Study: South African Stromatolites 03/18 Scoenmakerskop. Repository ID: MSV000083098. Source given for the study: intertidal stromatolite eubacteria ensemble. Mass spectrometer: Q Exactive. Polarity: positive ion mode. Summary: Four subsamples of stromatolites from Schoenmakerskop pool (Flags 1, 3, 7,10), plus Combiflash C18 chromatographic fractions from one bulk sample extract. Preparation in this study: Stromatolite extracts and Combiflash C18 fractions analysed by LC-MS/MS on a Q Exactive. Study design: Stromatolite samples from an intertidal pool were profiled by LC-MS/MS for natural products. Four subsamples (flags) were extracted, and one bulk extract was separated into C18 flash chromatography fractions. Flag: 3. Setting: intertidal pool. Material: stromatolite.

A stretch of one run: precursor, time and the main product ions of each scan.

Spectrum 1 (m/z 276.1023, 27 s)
TOP [above 50% of base peak]	200.085
HIGH [20-50%]	276.102 244.075
MID [5-20%]	173.020 141.012
LOW [below 5%]	232.113 232.092 202.101 201.093 185.061 185.002 166.991 157.997 143.028 138.055 125.017

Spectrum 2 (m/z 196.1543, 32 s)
TOP [above 50% of base peak]	173.022
HIGH [20-50%]	155.012
MID [5-20%]	178.027 175.001 172.993 172.977 172.953 149.961 144.998 131.974 131.951 113.964
LOW [below 5%]	193.011 191.033 171.027 150.163 144.982 126.972 125.965 119.951 103.956 85.946

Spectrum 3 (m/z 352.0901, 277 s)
TOP [above 50% of base peak]	307.032 265.021
HIGH [20-50%]	247.995
MID [5-20%]	235.995

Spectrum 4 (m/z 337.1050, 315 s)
TOP [above 50% of base peak]	337.105
MID [5-20%]	292.098 186.055 107.049
LOW [below 5%]	80.019

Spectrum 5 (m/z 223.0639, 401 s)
TOP [above 50% of base peak]	223.064
HIGH [20-50%]	199.996 176.980
MID [5-20%]	216.076 209.012 207.032 194.991 91.057
LOW [below 5%]	104.863 82.100

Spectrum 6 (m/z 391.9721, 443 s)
TOP [above 50% of base peak]	391.972
HIGH [20-50%]	150.027 149.023
MID [5-20%]	282.906 90.977
LOW [below 5%]	361.358 91.905 90.898 78.926

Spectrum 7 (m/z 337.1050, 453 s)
TOP [above 50% of base peak]	337.105
MID [5-20%]	296.257 296.068
LOW [below 5%]	271.994 260.274 175.896 102.997

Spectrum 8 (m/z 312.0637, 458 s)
TOP [above 50% of base peak]	312.063 149.024
MID [5-20%]	288.928 277.143 269.109 238.116 237.113 210.120
LOW [below 5%]	306.792 256.125 203.071 153.111 142.882 96.919

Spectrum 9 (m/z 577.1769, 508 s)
TOP [above 50% of base peak]	577.176 549.182 534.157
MID [5-20%]	546.153 545.147 533.147 518.163 517.153 490.167 351.252 91.903
LOW [below 5%]	506.154 221.011 182.052 162.117 154.945 137.048 111.070

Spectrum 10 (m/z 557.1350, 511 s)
TOP [above 50% of base peak]	557.136 497.112
HIGH [20-50%]	525.106 498.117 438.096 326.080 312.063 304.097 254.041
MID [5-20%]	390.887 142.188 133.941 95.105

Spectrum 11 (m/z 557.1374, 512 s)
TOP [above 50% of base peak]	557.141
HIGH [20-50%]	525.108 498.119 497.110 438.098 326.079 312.062 304.097 254.043
MID [5-20%]	466.093 348.922 91.905
LOW [below 5%]	387.442 348.971 297.673 156.080 148.072

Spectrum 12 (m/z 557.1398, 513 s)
TOP [above 50% of base peak]	557.144
HIGH [20-50%]	525.109 497.112 326.079 312.063 304.096 254.043
MID [5-20%]	498.120 466.093 438.098
LOW [below 5%]	447.518 375.344 324.764 138.012

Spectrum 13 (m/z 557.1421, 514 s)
TOP [above 50% of base peak]	557.145
HIGH [20-50%]	497.110
MID [5-20%]	525.110 498.118 438.096 429.399 415.667 367.737 342.986 326.079 312.063 304.096 254.042 188.834 92.018

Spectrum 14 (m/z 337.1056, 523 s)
TOP [above 50% of base peak]	337.105
LOW [below 5%]	319.227 275.240 183.937 137.097

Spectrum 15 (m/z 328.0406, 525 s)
TOP [above 50% of base peak]	328.041
MID [5-20%]	278.183 138.062 137.060 121.101
LOW [below 5%]	209.853 104.887 96.088

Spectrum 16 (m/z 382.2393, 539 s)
TOP [above 50% of base peak]	382.239 318.241
MID [5-20%]	341.213 246.722 217.098 201.891 178.084 137.045 95.034
LOW [below 5%]	199.139 150.054

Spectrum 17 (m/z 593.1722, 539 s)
TOP [above 50% of base peak]	593.172
HIGH [20-50%]	533.152 505.154 477.159 415.108 121.029
MID [5-20%]	561.139 547.651 506.162 491.751 478.170 447.139 411.113 385.134 221.946 208.104

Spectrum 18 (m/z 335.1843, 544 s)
TOP [above 50% of base peak]	335.183
MID [5-20%]	289.215 203.180 149.133 109.101 95.086
LOW [below 5%]	280.724 149.170 135.117 81.070

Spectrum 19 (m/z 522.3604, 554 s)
TOP [above 50% of base peak]	184.074
MID [5-20%]	236.149 125.000 86.097
LOW [below 5%]	504.366 162.113 144.102 104.107 100.112 95.085

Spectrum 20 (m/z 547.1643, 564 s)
TOP [above 50% of base peak]	547.164 519.170
HIGH [20-50%]	491.175
MID [5-20%]	518.159 490.166 398.142 397.134
LOW [below 5%]	502.165 501.158 489.159 474.173 473.165 472.158 426.133 425.128 413.128 412.120 401.124 399.124 396.126 385.134 384.124 383.118 380.131 236.149 121.028

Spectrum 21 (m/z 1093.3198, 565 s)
TOP [above 50% of base peak]	547.164
HIGH [20-50%]	546.157 519.170
MID [5-20%]	518.160 491.175
LOW [below 5%]	548.167 545.150 517.155 502.166 501.161 490.166 489.160 473.166 425.131 398.142 397.134

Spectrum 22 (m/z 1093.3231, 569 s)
TOP [above 50% of base peak]	547.164
HIGH [20-50%]	546.157 519.170
MID [5-20%]	518.161 491.174 398.143
LOW [below 5%]	869.848 797.812 590.766 548.172 545.143 517.163 490.168 448.433 428.742 425.131 397.132 390.890 377.161 219.863 94.967

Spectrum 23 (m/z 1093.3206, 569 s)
TOP [above 50% of base peak]	547.164 519.171
HIGH [20-50%]	546.156
MID [5-20%]	518.163 491.175 397.134
LOW [below 5%]	921.539 832.615 697.692 692.558 606.643 582.369 490.168 398.143 91.905

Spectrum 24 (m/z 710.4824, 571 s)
TOP [above 50% of base peak]	710.482 589.407
HIGH [20-50%]	623.413 607.420 593.403 140.068
MID [5-20%]	417.299 213.110 195.099
LOW [below 5%]	458.865 156.052 145.103 132.015

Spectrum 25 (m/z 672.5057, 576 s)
TOP [above 50% of base peak]	672.507 236.150
HIGH [20-50%]	408.260
MID [5-20%]	654.492 500.395 482.387 390.249 372.239 144.102
LOW [below 5%]	390.295 162.113 91.907

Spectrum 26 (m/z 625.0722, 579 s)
TOP [above 50% of base peak]	625.070
HIGH [20-50%]	597.079
MID [5-20%]	596.066 569.085 490.167
LOW [below 5%]	608.061 595.049 580.072 579.055 568.070 567.059 552.072 551.074 544.146 538.381 518.162 517.151 516.150 515.138 489.160 488.154 487.142 476.052 475.045 425.128 401.122 398.141 397.134 396.128 395.115 392.481 376.276 367.122 267.883 91.904 89.060

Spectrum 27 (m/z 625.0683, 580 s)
TOP [above 50% of base peak]	625.066
HIGH [20-50%]	597.078
MID [5-20%]	596.064 569.082
LOW [below 5%]	608.055 595.060 580.077 579.054 568.065 567.129 538.382 516.146 490.169 489.158 488.147 487.143 476.054 425.135 396.124 229.829 217.803 189.973 177.890 109.009 89.060 87.003 80.948

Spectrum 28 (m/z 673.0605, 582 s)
TOP [above 50% of base peak]	673.060 645.066
HIGH [20-50%]	617.070
MID [5-20%]	537.445 490.167 489.159 398.141 397.134 396.127
LOW [below 5%]	655.483 616.062 523.030 518.160 517.155 461.164 384.126 170.051 153.091 138.901 112.086 100.133 91.905

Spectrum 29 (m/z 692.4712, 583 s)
TOP [above 50% of base peak]	605.403
HIGH [20-50%]	692.471
MID [5-20%]	633.396 589.405 551.503 417.299 211.094
LOW [below 5%]	456.403 419.311 395.316 323.148 221.117 184.073 137.060 113.060 95.086 91.905 85.029 83.086 83.049 81.070

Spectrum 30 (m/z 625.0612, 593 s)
TOP [above 50% of base peak]	625.061
MID [5-20%]	597.068 596.059 569.071
LOW [below 5%]	623.044 608.056 607.052 595.047 580.065 579.053 568.066 552.064 544.144 543.133 517.149 516.147 515.140 505.140 504.034 499.139 488.152 487.145 475.025 459.148 451.109 423.114 397.131 395.119 342.107 288.053 274.885 91.902

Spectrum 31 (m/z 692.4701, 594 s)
TOP [above 50% of base peak]	605.403
HIGH [20-50%]	692.472
MID [5-20%]	633.398 551.504 417.299 211.094 193.084
LOW [below 5%]	625.396 624.411 619.834 589.409 489.468 419.314 395.316 323.148 288.178 239.237 184.073 113.060 109.101 97.101 95.085 85.029 81.070

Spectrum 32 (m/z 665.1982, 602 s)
TOP [above 50% of base peak]	665.189 583.260
MID [5-20%]	585.267 524.474 389.092 337.100 95.049
LOW [below 5%]	597.434 565.248 563.303 555.266 524.404 445.190 376.123 375.115 363.113 362.107 361.100 334.111 285.068 273.067 272.060 230.049 184.074 173.069 109.101 95.086 81.070

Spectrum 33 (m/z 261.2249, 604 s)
TOP [above 50% of base peak]	261.225
HIGH [20-50%]	85.101
MID [5-20%]	243.212 217.149 121.101 119.086 109.101 91.906

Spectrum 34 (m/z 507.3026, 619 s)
TOP [above 50% of base peak]	507.302 97.029
HIGH [20-50%]	195.000
MID [5-20%]	237.010
LOW [below 5%]	489.290 218.999 164.989 163.010 162.974 138.973 122.978 115.039 104.968

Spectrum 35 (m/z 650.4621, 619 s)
TOP [above 50% of base peak]	563.393
HIGH [20-50%]	650.460 547.397
MID [5-20%]	591.385 576.424 391.282 307.152
LOW [below 5%]	509.457 424.884 404.314 369.300 304.268 195.099 145.100 142.123 135.081 133.101 123.117 113.060 109.101 97.101 95.085 91.905 85.028 81.070

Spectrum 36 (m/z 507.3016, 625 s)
TOP [above 50% of base peak]	507.302 97.029
HIGH [20-50%]	195.000
MID [5-20%]	237.010 164.989
LOW [below 5%]	489.292 219.001 176.989 162.974 138.973 122.979 115.039 111.044 104.968 85.101

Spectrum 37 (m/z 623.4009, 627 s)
TOP [above 50% of base peak]	623.404
HIGH [20-50%]	555.237
MID [5-20%]	537.226 531.345 517.329
LOW [below 5%]	605.464 591.260 565.363 559.217 531.239 515.240 509.228 485.232 473.301 469.309 467.291 465.301 453.275 425.269 411.250 375.229 361.213 347.199 335.197 323.200 269.149 221.131 150.101 149.094 133.101 119.085 109.101 107.047 95.086 81.070 80.023

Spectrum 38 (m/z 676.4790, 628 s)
TOP [above 50% of base peak]	589.408
HIGH [20-50%]	676.475
MID [5-20%]	602.440 573.414 535.473 521.456 482.457 417.296 307.152 95.088
LOW [below 5%]	617.399 500.472 395.317 299.262 285.244 256.264 238.254 195.103 150.080 149.135 142.125 137.135 135.120 123.120 121.104 113.062 111.119 109.104 107.087 97.103 95.081 93.072 85.030 83.088 81.072 81.067

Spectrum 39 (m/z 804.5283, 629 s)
TOP [above 50% of base peak]	683.450 184.073
HIGH [20-50%]	307.152
MID [5-20%]	804.519 717.453 687.444 561.416 419.204 313.274 125.000 86.097
LOW [below 5%]	742.524 701.464 659.444 593.441 417.301 401.193 377.304 347.183 323.186 267.159 249.148 221.154 203.143 140.068 137.060 107.085 104.107 95.086 95.049 81.070

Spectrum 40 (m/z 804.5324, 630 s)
TOP [above 50% of base peak]	184.073
HIGH [20-50%]	683.450 307.152
MID [5-20%]	804.530 717.452 687.446 561.414 313.274 125.000 86.097
LOW [below 5%]	742.523 701.460 659.451 593.442 419.204 417.298 401.194 347.183 323.185 267.159 249.149 236.149 221.154 213.127 140.068 137.060 104.107 91.906
